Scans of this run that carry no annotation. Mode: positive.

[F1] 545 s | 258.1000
BEGIN PEAKS
93.1130 <5>
108.9158 <9>
137.0705 <10>
138.0922 <6>
147.8657 <11>
160.1110 <7>
167.1194 <16>
187.0973 <6>
189.8710 <18>
196.1489 <6>
198.0735 <15>
199.1838 <22>
201.2018 <7>
213.2604 <10>
219.9908 <5>
222.1489 <12>
223.1045 <5>
226.2456 <7>
229.2445 <5>
239.2196 <12>
240.2984 <37>
241.1983 <100>
END PEAKS

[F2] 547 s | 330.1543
BEGIN PEAKS
145.0588 <11>
169.0488 <4>
186.0803 <42>
187.1098 <9>
207.1200 <100>
218.1357 <4>
244.9718 <5>
256.1507 <6>
258.1284 <8>
268.2223 <29>
269.3302 <7>
270.1479 <4>
272.1306 <10>
284.2020 <4>
295.1676 <6>
311.2727 <6>
313.2729 <17>
END PEAKS

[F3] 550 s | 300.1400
BEGIN PEAKS
94.9492 <4>
114.0258 <5>
165.1971 <8>
167.9890 <12>
173.1167 <5>
188.0684 <4>
240.1560 <10>
241.2805 <5>
247.1031 <5>
254.1050 <17>
264.2183 <12>
265.1792 <4>
268.1843 <6>
272.1174 <10>
282.2189 <42>
283.1337 <100>
END PEAKS

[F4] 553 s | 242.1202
BEGIN PEAKS
112.1076 <4>
123.1663 <6>
125.0973 <4>
141.9735 <6>
157.1665 <9>
169.0592 <6>
179.9941 <4>
182.0817 <96>
183.0580 <18>
184.1816 <4>
198.1453 <30>
199.9847 <18>
200.8281 <5>
223.0800 <24>
224.2043 <100>
225.1259 <26>
END PEAKS

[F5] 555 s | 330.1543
BEGIN PEAKS
73.0955 <6>
123.0015 <6>
136.9902 <4>
145.0572 <7>
152.0502 <4>
153.1071 <4>
165.0947 <4>
186.0054 <25>
187.0889 <4>
205.9970 <10>
207.0505 <100>
244.9140 <4>
254.2046 <4>
255.1976 <5>
258.0893 <10>
268.2229 <35>
269.2037 <10>
271.9691 <11>
312.1728 <11>
313.2106 <29>
END PEAKS

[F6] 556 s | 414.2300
BEGIN PEAKS
165.0381 <10>
189.0216 <11>
249.8016 <12>
255.2693 <20>
292.3470 <14>
294.2075 <17>
301.0686 <95>
302.2222 <10>
311.1188 <16>
326.2351 <16>
328.8888 <50>
329.8104 <9>
339.3951 <9>
350.6807 <19>
354.1176 <15>
356.1754 <20>
357.0746 <98>
368.2617 <10>
379.1275 <17>
395.3076 <61>
396.2149 <100>
397.1230 <87>
END PEAKS

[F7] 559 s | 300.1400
BEGIN PEAKS
67.0337 <20>
105.9185 <6>
112.1098 <9>
114.0642 <10>
168.1426 <25>
171.1027 <7>
182.0977 <6>
204.1412 <5>
205.1906 <13>
210.0877 <5>
211.0224 <14>
225.1705 <11>
236.1830 <20>
240.2342 <24>
241.2310 <7>
245.1945 <12>
252.9521 <7>
268.1916 <7>
269.1769 <9>
272.2087 <9>
282.2822 <100>
283.1977 <87>
END PEAKS

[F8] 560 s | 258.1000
BEGIN PEAKS
105.9840 <11>
110.0395 <7>
139.0251 <6>
168.0600 <5>
193.9630 <6>
197.1116 <7>
198.0963 <22>
199.0530 <23>
200.1911 <5>
210.8698 <9>
213.1868 <9>
238.2604 <4>
239.2661 <11>
240.1870 <76>
241.1504 <100>
END PEAKS

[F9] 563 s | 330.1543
BEGIN PEAKS
137.0413 <5>
145.1079 <8>
165.0983 <5>
185.9839 <33>
207.1022 <100>
245.0677 <5>
258.2197 <5>
268.2433 <26>
270.1490 <9>
272.2180 <21>
312.2593 <25>
313.2012 <25>
END PEAKS

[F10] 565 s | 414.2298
BEGIN PEAKS
284.2187 <8>
297.3614 <19>
298.1580 <10>
301.0701 <100>
302.1382 <23>
328.8791 <32>
329.7818 <11>
339.9354 <17>
350.8204 <13>
353.4302 <9>
354.2258 <23>
355.1171 <8>
356.2829 <17>
357.1457 <52>
361.1415 <8>
368.2000 <11>
371.1724 <8>
379.2096 <31>
395.1828 <54>
396.2086 <70>
397.1630 <84>
406.2759 <10>
END PEAKS

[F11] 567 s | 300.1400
BEGIN PEAKS
97.0076 <8>
109.0923 <6>
138.1579 <8>
153.0773 <4>
187.0736 <29>
198.0691 <9>
200.1324 <11>
209.7818 <10>
211.0938 <11>
223.0660 <9>
236.0862 <9>
240.0514 <44>
242.0005 <5>
247.1639 <6>
254.2953 <6>
264.7973 <6>
272.3240 <21>
282.3376 <100>
283.1123 <92>
END PEAKS

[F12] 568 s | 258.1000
BEGIN PEAKS
133.1088 <5>
138.9773 <14>
150.1779 <5>
165.1590 <7>
198.1376 <5>
199.2176 <26>
201.0928 <6>
213.2013 <12>
216.2554 <5>
223.2228 <5>
240.1917 <30>
241.2224 <100>
END PEAKS

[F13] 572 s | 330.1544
BEGIN PEAKS
186.0338 <23>
207.1439 <100>
252.0056 <5>
254.3191 <5>
255.1301 <4>
258.1213 <9>
268.2846 <23>
269.2178 <11>
270.0642 <10>
271.1711 <7>
272.1476 <15>
312.2394 <18>
313.1262 <24>
END PEAKS

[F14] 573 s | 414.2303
BEGIN PEAKS
97.0555 <8>
123.0734 <9>
172.1404 <17>
192.9228 <8>
269.1711 <16>
276.2501 <10>
282.2118 <16>
301.1794 <100>
302.2779 <13>
323.2899 <10>
326.7872 <12>
329.0314 <38>
330.2246 <10>
351.1164 <11>
354.0214 <15>
355.0345 <19>
357.2040 <80>
368.2183 <10>
372.1971 <9>
395.3244 <63>
396.2415 <66>
397.2686 <100>
END PEAKS

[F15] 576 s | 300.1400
BEGIN PEAKS
140.1279 <11>
160.9835 <7>
163.1410 <13>
168.1259 <6>
194.1771 <6>
212.2415 <19>
214.2718 <6>
214.9902 <10>
232.1109 <6>
234.1847 <14>
238.2620 <17>
240.2629 <31>
244.2555 <6>
257.8431 <19>
258.9799 <6>
268.7743 <13>
270.1108 <10>
283.2361 <100>
END PEAKS

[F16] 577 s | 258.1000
BEGIN PEAKS
88.1222 <5>
102.0858 <7>
106.0330 <11>
107.0883 <7>
135.1597 <10>
153.0867 <6>
163.1818 <6>
169.1697 <7>
187.9508 <7>
190.0487 <7>
193.1847 <5>
194.1867 <9>
198.1676 <29>
199.0602 <13>
213.0971 <15>
216.0204 <17>
217.0167 <10>
227.1838 <5>
229.2628 <26>
231.1884 <6>
240.2436 <68>
241.1706 <100>
END PEAKS

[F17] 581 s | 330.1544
BEGIN PEAKS
107.9507 <5>
123.9780 <6>
145.0964 <7>
165.1579 <11>
186.0028 <17>
186.9955 <5>
207.0940 <100>
245.1750 <6>
258.1721 <6>
268.2750 <42>
269.2268 <6>
270.2639 <8>
272.2462 <11>
312.2638 <14>
313.1516 <32>
END PEAKS

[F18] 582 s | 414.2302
BEGIN PEAKS
111.1238 <9>
214.1562 <13>
225.0469 <14>
255.1611 <18>
256.1368 <9>
282.0151 <9>
301.1120 <100>
307.1196 <9>
328.9739 <11>
350.8717 <12>
354.0394 <25>
355.1325 <10>
356.1465 <20>
357.0795 <64>
370.4189 <9>
371.0952 <13>
378.0571 <15>
379.1046 <18>
395.3513 <68>
396.2607 <92>
397.1667 <64>
405.8193 <15>
END PEAKS

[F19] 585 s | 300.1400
BEGIN PEAKS
93.0769 <8>
111.0830 <7>
112.1010 <18>
153.1893 <7>
165.0669 <8>
170.1808 <17>
200.1722 <10>
205.2585 <16>
212.0921 <15>
227.0955 <7>
240.0009 <24>
241.0438 <19>
242.0304 <23>
254.2581 <23>
258.2770 <20>
264.2019 <42>
265.1970 <7>
272.2031 <6>
282.1910 <100>
283.2116 <47>
END PEAKS

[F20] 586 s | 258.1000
BEGIN PEAKS
111.0733 <5>
115.0335 <4>
128.0553 <4>
163.1900 <6>
185.9623 <6>
189.9785 <6>
198.0850 <9>
199.0045 <13>
212.0132 <14>
216.2110 <8>
217.1172 <9>
222.1620 <7>
228.1989 <5>
229.2338 <8>
240.2344 <100>
241.1127 <100>
END PEAKS

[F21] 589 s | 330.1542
BEGIN PEAKS
107.9847 <7>
145.0193 <6>
186.0643 <29>
187.1230 <10>
206.1521 <4>
207.1925 <100>
254.1374 <5>
256.3125 <4>
258.1689 <9>
268.2438 <27>
270.1796 <5>
271.2037 <8>
272.2326 <13>
294.9268 <11>
311.3746 <8>
312.3613 <12>
313.1465 <27>
END PEAKS

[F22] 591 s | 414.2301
BEGIN PEAKS
247.2377 <7>
255.2463 <10>
273.2879 <8>
277.9908 <18>
281.3484 <8>
282.2469 <10>
301.1644 <100>
302.2955 <23>
328.9278 <23>
330.0304 <13>
350.9438 <14>
354.3331 <14>
355.3798 <8>
357.2105 <37>
368.3102 <11>
369.2657 <8>
371.8158 <9>
373.3417 <9>
379.1815 <15>
395.4069 <30>
396.2876 <48>
397.2514 <67>
END PEAKS

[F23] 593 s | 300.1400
BEGIN PEAKS
146.1470 <10>
149.9862 <6>
164.8819 <4>
168.0855 <5>
176.0427 <18>
209.0215 <6>
214.8977 <5>
226.0860 <11>
240.1524 <26>
243.0904 <9>
254.2467 <10>
258.1855 <8>
259.2360 <4>
264.2606 <13>
268.1435 <13>
282.2994 <100>
283.1537 <81>
END PEAKS

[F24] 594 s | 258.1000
BEGIN PEAKS
98.9542 <7>
109.0672 <6>
114.1061 <6>
127.9719 <8>
159.1107 <6>
165.1855 <6>
168.0710 <5>
168.9807 <7>
190.1301 <16>
194.8741 <6>
198.0649 <30>
199.0300 <50>
201.1841 <8>
211.1152 <5>
214.1994 <12>
215.9167 <14>
223.2189 <26>
227.1292 <10>
235.1319 <8>
240.1135 <76>
241.2368 <100>
241.9869 <5>
END PEAKS

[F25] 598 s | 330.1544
BEGIN PEAKS
107.8435 <4>
144.9749 <7>
186.0860 <24>
187.1461 <6>
207.0856 <100>
244.9536 <9>
252.9866 <5>
258.1132 <8>
268.1140 <38>
270.1852 <12>
272.2556 <9>
293.9573 <4>
298.3632 <4>
312.1930 <13>
313.1999 <23>
END PEAKS

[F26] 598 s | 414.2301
BEGIN PEAKS
171.0052 <1>
189.0156 <1>
301.1407 <5>
302.1443 <1>
328.8343 <3>
414.2310 <100>
END PEAKS

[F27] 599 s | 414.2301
BEGIN PEAKS
102.1382 <7>
171.1094 <10>
209.0092 <5>
227.2437 <5>
256.2321 <7>
270.2242 <6>
278.0242 <5>
279.1042 <6>
301.1765 <51>
302.2411 <25>
328.9946 <12>
330.0346 <6>
341.9360 <5>
350.9209 <6>
354.2822 <14>
355.2426 <6>
357.1525 <51>
379.3706 <5>
395.3500 <35>
396.3225 <53>
397.2845 <48>
414.2325 <100>
END PEAKS

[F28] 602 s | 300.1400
BEGIN PEAKS
96.9755 <7>
114.0507 <7>
168.0076 <7>
168.9364 <9>
214.7682 <11>
223.2551 <5>
226.0541 <13>
236.0546 <6>
239.2223 <10>
240.0385 <18>
241.9838 <5>
247.0879 <6>
254.2935 <11>
258.9564 <5>
265.2047 <23>
271.2479 <8>
272.3102 <15>
282.0663 <58>
283.1284 <100>
END PEAKS

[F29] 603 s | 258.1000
BEGIN PEAKS
110.0771 <5>
111.0233 <7>
121.0917 <11>
128.1353 <10>
129.1492 <10>
147.1920 <7>
155.1146 <4>
160.9769 <9>
163.1893 <6>
175.1862 <11>
181.1380 <8>
183.9182 <9>
199.1384 <19>
200.1798 <31>
201.1841 <6>
212.1737 <7>
212.9799 <6>
215.2546 <9>
223.2802 <8>
226.1163 <5>
241.2603 <100>
243.0596 <8>
END PEAKS

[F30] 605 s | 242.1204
BEGIN PEAKS
81.0187 <6>
95.1133 <4>
138.0772 <7>
154.1034 <5>
158.1140 <4>
182.0781 <69>
183.1580 <15>
184.0275 <9>
196.1650 <4>
197.2069 <4>
197.9983 <5>
224.1509 <100>
225.2633 <37>
END PEAKS

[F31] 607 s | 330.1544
BEGIN PEAKS
124.0693 <6>
145.0756 <7>
165.1156 <9>
186.0493 <36>
207.1537 <100>
255.1325 <8>
258.0727 <9>
268.2841 <33>
269.3272 <17>
270.1885 <16>
271.1954 <4>
272.1093 <16>
273.0806 <5>
288.1205 <8>
294.0831 <5>
295.0687 <7>
301.1521 <6>
311.2464 <6>
312.1802 <16>
313.1548 <28>
END PEAKS

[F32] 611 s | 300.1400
BEGIN PEAKS
81.0293 <6>
112.1069 <8>
123.8604 <8>
169.8563 <9>
184.0528 <14>
212.0795 <10>
225.9447 <10>
240.0492 <7>
240.7641 <5>
258.2634 <7>
265.0758 <9>
268.3117 <11>
272.1255 <18>
281.1510 <12>
282.1980 <58>
283.0503 <100>
END PEAKS

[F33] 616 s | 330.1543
BEGIN PEAKS
145.0272 <9>
186.0594 <22>
187.1023 <6>
207.0589 <100>
242.0474 <4>
255.1275 <8>
256.0992 <8>
257.9673 <5>
268.3101 <22>
269.2565 <13>
270.1256 <6>
272.1505 <5>
282.0547 <5>
312.1351 <19>
313.0948 <24>
END PEAKS

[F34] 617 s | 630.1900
BEGIN PEAKS
223.1277 <14>
373.2341 <26>
377.3195 <25>
415.2206 <15>
494.0345 <26>
495.1038 <20>
545.0422 <100>
546.1223 <14>
553.1964 <14>
567.1110 <19>
569.3083 <16>
570.3677 <28>
571.3824 <22>
583.2249 <14>
585.4320 <14>
588.0410 <16>
593.5474 <14>
594.3217 <27>
595.3303 <34>
611.5104 <48>
612.6083 <92>
613.4819 <78>
END PEAKS

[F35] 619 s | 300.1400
BEGIN PEAKS
94.9440 <4>
106.0367 <5>
161.1507 <4>
184.0883 <7>
189.0284 <4>
202.8420 <7>
208.0014 <9>
220.0891 <5>
222.1293 <7>
240.0795 <13>
241.1234 <20>
246.9882 <7>
254.0800 <6>
254.9652 <6>
264.2402 <17>
265.2938 <27>
269.1681 <8>
282.2632 <100>
283.1831 <39>
END PEAKS

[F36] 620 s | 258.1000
BEGIN PEAKS
87.0623 <5>
171.1918 <5>
176.9819 <5>
196.2404 <5>
197.1232 <8>
197.9395 <10>
213.9693 <11>
215.9544 <8>
217.0359 <11>
223.1384 <13>
239.0141 <11>
240.1766 <57>
241.0540 <100>
END PEAKS

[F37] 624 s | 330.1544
BEGIN PEAKS
123.0745 <4>
144.9832 <9>
186.0518 <30>
187.0498 <9>
187.8565 <6>
207.1349 <100>
253.0471 <4>
268.2595 <18>
269.1965 <4>
270.1645 <9>
271.0487 <4>
311.2830 <8>
312.2763 <10>
313.2272 <17>
330.1556 <27>
END PEAKS

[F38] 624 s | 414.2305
BEGIN PEAKS
171.0053 <1>
189.0158 <2>
301.1409 <8>
302.1447 <1>
328.8340 <4>
414.2312 <100>
END PEAKS

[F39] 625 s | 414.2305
BEGIN PEAKS
182.2280 <7>
189.0514 <14>
207.0803 <5>
217.0992 <5>
270.1351 <5>
279.2012 <7>
284.2735 <5>
291.2091 <8>
301.0491 <100>
302.0929 <27>
328.9705 <32>
329.7262 <11>
351.1053 <11>
353.1468 <8>
354.1645 <13>
356.0724 <10>
357.0919 <71>
372.1747 <5>
388.6526 <6>
395.2091 <35>
396.2127 <57>
397.1253 <52>
END PEAKS

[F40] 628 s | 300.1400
BEGIN PEAKS
111.0093 <6>
147.1175 <8>
148.1796 <8>
164.9442 <12>
169.1153 <6>
172.0581 <6>
176.0751 <7>
181.0949 <8>
185.2190 <12>
200.2146 <8>
215.0425 <6>
225.2713 <14>
240.0077 <13>
241.0195 <6>
247.1263 <10>
254.2715 <18>
255.1702 <13>
258.0217 <19>
281.3291 <7>
282.1866 <81>
283.1331 <100>
283.8750 <6>
END PEAKS

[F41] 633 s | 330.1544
BEGIN PEAKS
124.0886 <4>
145.0689 <9>
169.0291 <7>
186.0242 <20>
197.9371 <5>
207.0823 <100>
258.1179 <7>
268.2563 <28>
270.2168 <11>
271.3017 <6>
272.1555 <6>
311.1216 <7>
312.1909 <15>
313.2166 <15>
END PEAKS

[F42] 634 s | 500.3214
BEGIN PEAKS
312.2246 <6>
330.3638 <6>
352.1855 <6>
357.2276 <9>
365.1906 <11>
378.4592 <6>
407.1532 <10>
414.0048 <8>
414.9995 <100>
415.9150 <10>
437.6587 <5>
440.0228 <13>
440.8794 <5>
442.0514 <44>
456.1848 <6>
457.8550 <6>
459.1019 <5>
464.0633 <5>
465.1670 <13>
481.6803 <9>
482.3684 <63>
483.2171 <73>
END PEAKS

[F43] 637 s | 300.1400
BEGIN PEAKS
99.0421 <12>
108.1366 <8>
127.1477 <5>
132.0000 <11>
154.1881 <7>
163.2040 <6>
168.1095 <8>
203.1577 <12>
210.8769 <6>
211.9974 <10>
240.1751 <15>
241.1308 <8>
242.2522 <22>
254.3136 <11>
255.1550 <9>
259.1637 <12>
264.2648 <17>
272.2525 <6>
276.9470 <11>
282.1513 <99>
283.2201 <100>
284.0211 <10>
END PEAKS

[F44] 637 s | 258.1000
BEGIN PEAKS
107.0790 <6>
126.9884 <6>
143.9242 <11>
156.0652 <13>
168.1458 <9>
186.0862 <17>
198.2468 <20>
198.9179 <8>
201.2152 <15>
214.1432 <6>
216.1791 <10>
216.8893 <6>
221.1305 <5>
239.2326 <13>
240.1472 <62>
241.2648 <100>
END PEAKS

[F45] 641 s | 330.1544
BEGIN PEAKS
108.0218 <5>
144.9921 <7>
168.9745 <5>
186.0168 <26>
187.0384 <5>
207.0583 <100>
245.1596 <4>
268.3139 <15>
269.2380 <10>
272.2468 <9>
311.2617 <5>
312.3552 <24>
313.2412 <26>
330.1520 <24>
END PEAKS

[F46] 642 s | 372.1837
BEGIN PEAKS
115.0937 <1>
186.0580 <2>
187.1506 <1>
372.1831 <100>
END PEAKS

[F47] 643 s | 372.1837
BEGIN PEAKS
107.9179 <8>
113.0536 <7>
128.9836 <13>
186.0782 <8>
186.9734 <11>
242.0834 <8>
249.0489 <18>
259.1356 <9>
260.2182 <23>
284.1650 <9>
286.9288 <12>
295.2101 <27>
300.2046 <8>
309.0715 <13>
312.1259 <11>
313.1633 <8>
314.3098 <17>
330.1853 <15>
336.0145 <7>
354.1889 <64>
355.1601 <100>
356.1224 <17>
END PEAKS

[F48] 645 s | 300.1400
BEGIN PEAKS
118.0783 <14>
122.8597 <7>
179.1950 <5>
185.0926 <9>
236.2766 <15>
240.2340 <7>
241.1657 <13>
242.2335 <8>
254.2412 <19>
263.7482 <12>
269.1155 <10>
276.6934 <5>
282.2017 <100>
283.2795 <72>
291.0396 <7>
END PEAKS

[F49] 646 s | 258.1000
BEGIN PEAKS
124.0208 <9>
128.0393 <11>
138.1016 <7>
151.0624 <7>
157.1105 <5>
171.0212 <6>
185.9984 <15>
195.1906 <4>
197.2180 <16>
198.1815 <24>
199.1649 <6>
212.1801 <11>
216.0736 <6>
222.0252 <4>
223.1808 <10>
238.9507 <6>
240.0809 <100>
241.1443 <68>
END PEAKS

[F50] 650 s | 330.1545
BEGIN PEAKS
99.0868 <4>
144.9698 <10>
165.1667 <7>
169.0721 <6>
186.0489 <25>
187.1000 <15>
195.1484 <8>
207.0245 <100>
218.1752 <4>
245.0896 <5>
255.1734 <5>
256.1170 <7>
268.2353 <22>
269.2792 <23>
270.1407 <9>
271.2270 <10>
272.1630 <19>
277.1345 <5>
295.1839 <10>
312.1800 <25>
313.1509 <31>
END PEAKS

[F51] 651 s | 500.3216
BEGIN PEAKS
123.1030 <1>
357.1974 <1>
365.2489 <1>
369.1685 <1>
377.2815 <1>
413.3041 <1>
415.1053 <13>
416.0785 <1>
427.2661 <1>
429.2442 <1>
436.9891 <2>
440.2428 <3>
442.1570 <5>
443.0956 <2>
455.2750 <2>
456.0039 <1>
458.2345 <1>
465.2479 <3>
482.2897 <8>
483.2507 <10>
492.0157 <1>
500.3204 <100>
END PEAKS

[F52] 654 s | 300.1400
BEGIN PEAKS
70.0984 <5>
86.1089 <5>
114.0635 <14>
145.9083 <12>
154.0208 <11>
177.2216 <5>
200.2476 <13>
209.2096 <8>
214.9444 <14>
240.1417 <37>
242.2343 <13>
251.2741 <8>
254.0625 <51>
258.2322 <7>
265.0751 <16>
268.0518 <4>
281.8943 <52>
283.0688 <100>
END PEAKS

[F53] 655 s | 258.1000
BEGIN PEAKS
97.1078 <4>
119.9780 <5>
128.0247 <5>
167.0299 <5>
188.1379 <4>
197.0728 <9>
197.9920 <5>
199.0614 <7>
213.1218 <5>
215.8442 <4>
216.9507 <5>
223.1012 <4>
230.1674 <8>
240.1743 <62>
241.0723 <100>
END PEAKS

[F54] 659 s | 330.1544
BEGIN PEAKS
186.0367 <20>
206.9971 <100>
254.0164 <4>
255.1325 <5>
258.0709 <9>
268.1981 <29>
269.1038 <7>
271.0092 <4>
272.0733 <15>
286.1821 <4>
295.1118 <5>
312.1811 <12>
313.1992 <18>
END PEAKS

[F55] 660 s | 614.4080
BEGIN PEAKS
195.2173 <1>
415.3207 <5>
529.0897 <2>
530.3407 <1>
538.4445 <1>
551.3071 <1>
556.3019 <1>
557.1683 <1>
572.4575 <1>
578.1301 <1>
579.3943 <1>
584.4325 <1>
587.6409 <1>
596.4116 <4>
597.4217 <12>
614.4064 <100>
END PEAKS

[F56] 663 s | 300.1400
BEGIN PEAKS
112.0849 <5>
126.0795 <9>
137.1542 <5>
168.2150 <8>
179.1683 <11>
192.2248 <4>
195.0939 <7>
198.0908 <18>
200.1696 <13>
211.1271 <15>
212.2604 <15>
214.2376 <10>
223.1724 <8>
237.1604 <4>
240.0975 <20>
245.1246 <6>
253.9439 <13>
258.2367 <29>
272.1449 <25>
282.2580 <57>
283.1664 <100>
284.0268 <6>
END PEAKS

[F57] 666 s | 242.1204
BEGIN PEAKS
109.0648 <12>
134.1158 <6>
135.1035 <11>
154.0718 <17>
155.8144 <15>
164.9891 <10>
169.2003 <15>
174.1710 <6>
182.0173 <100>
182.9828 <32>
183.8900 <31>
188.1998 <7>
196.1762 <12>
198.9261 <14>
200.0792 <44>
200.9899 <6>
206.2527 <23>
207.1700 <7>
214.2098 <11>
224.0045 <89>
225.1559 <87>
237.1347 <7>
END PEAKS

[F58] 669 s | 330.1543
BEGIN PEAKS
137.0862 <8>
145.0425 <17>
164.9010 <11>
181.1214 <8>
186.0960 <41>
205.1573 <5>
207.0732 <100>
245.0841 <15>
253.1134 <6>
255.1945 <8>
267.1403 <6>
268.1652 <27>
269.1346 <21>
270.1457 <10>
272.2492 <18>
288.0880 <4>
295.2975 <6>
302.8290 <6>
311.2499 <9>
312.2356 <27>
313.2381 <17>
END PEAKS

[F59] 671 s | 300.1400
BEGIN PEAKS
74.0805 <9>
81.1089 <7>
87.0868 <10>
113.9375 <13>
142.1367 <7>
151.0254 <17>
158.0401 <6>
164.1803 <27>
180.0553 <35>
198.1747 <4>
204.1467 <24>
227.1589 <8>
229.1812 <10>
240.1964 <60>
255.0742 <16>
256.0179 <10>
258.3226 <45>
271.0615 <5>
273.2492 <17>
278.0384 <6>
283.1436 <100>
300.1401 <94>
END PEAKS

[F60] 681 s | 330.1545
BEGIN PEAKS
145.0470 <5>
185.9518 <27>
187.1323 <5>
207.0430 <100>
244.9560 <10>
255.2144 <6>
258.1368 <6>
268.3062 <17>
269.2361 <13>
269.9453 <6>
272.0039 <15>
295.1519 <6>
302.2224 <6>
311.1543 <5>
312.1893 <19>
313.1767 <30>
330.1520 <26>
END PEAKS

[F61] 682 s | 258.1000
BEGIN PEAKS
106.0080 <6>
106.9937 <6>
108.0265 <4>
111.1111 <6>
127.8804 <6>
137.1531 <5>
153.0184 <7>
157.9530 <8>
160.1884 <5>
191.0659 <6>
193.0156 <4>
197.9310 <19>
199.1963 <35>
212.1859 <6>
213.1626 <8>
216.0454 <9>
223.1152 <29>
224.2104 <8>
229.1891 <6>
230.0622 <7>
240.1291 <91>
241.1331 <100>
END PEAKS

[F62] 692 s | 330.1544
BEGIN PEAKS
107.9483 <7>
145.0732 <6>
186.0381 <28>
207.0425 <100>
253.2597 <5>
258.1497 <7>
266.9666 <10>
268.2965 <20>
270.2761 <6>
272.1776 <9>
295.2013 <4>
312.2899 <21>
313.2376 <20>
END PEAKS

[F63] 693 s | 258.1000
BEGIN PEAKS
119.1163 <4>
124.1390 <7>
126.0547 <7>
128.0437 <8>
152.1275 <6>
160.1118 <5>
170.0781 <9>
181.1722 <9>
186.0497 <6>
187.1448 <6>
190.0350 <6>
197.9078 <8>
198.9508 <11>
200.8497 <7>
212.1093 <5>
216.0840 <14>
217.0148 <6>
223.0925 <11>
227.1864 <12>
239.9162 <55>
241.1783 <100>
241.8521 <5>
END PEAKS

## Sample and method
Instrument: LTQ Velos ETD
Run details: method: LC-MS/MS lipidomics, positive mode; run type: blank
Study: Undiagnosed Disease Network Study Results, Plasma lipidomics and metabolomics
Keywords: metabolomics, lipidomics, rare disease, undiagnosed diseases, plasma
